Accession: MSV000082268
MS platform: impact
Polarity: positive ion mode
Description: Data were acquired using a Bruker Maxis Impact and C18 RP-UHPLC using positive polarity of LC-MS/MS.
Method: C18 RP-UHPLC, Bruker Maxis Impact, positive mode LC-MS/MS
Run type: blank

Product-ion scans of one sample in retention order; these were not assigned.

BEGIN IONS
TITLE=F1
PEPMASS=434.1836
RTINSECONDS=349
107.084 23
119.084 100
120.086 12
135.078 57
136.079 10
147.065 8
303.114 8
347.171 12
END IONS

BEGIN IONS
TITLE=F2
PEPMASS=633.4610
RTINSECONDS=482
355.214 4
633.454 100
END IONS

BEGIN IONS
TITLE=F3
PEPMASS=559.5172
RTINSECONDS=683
559.518 100
END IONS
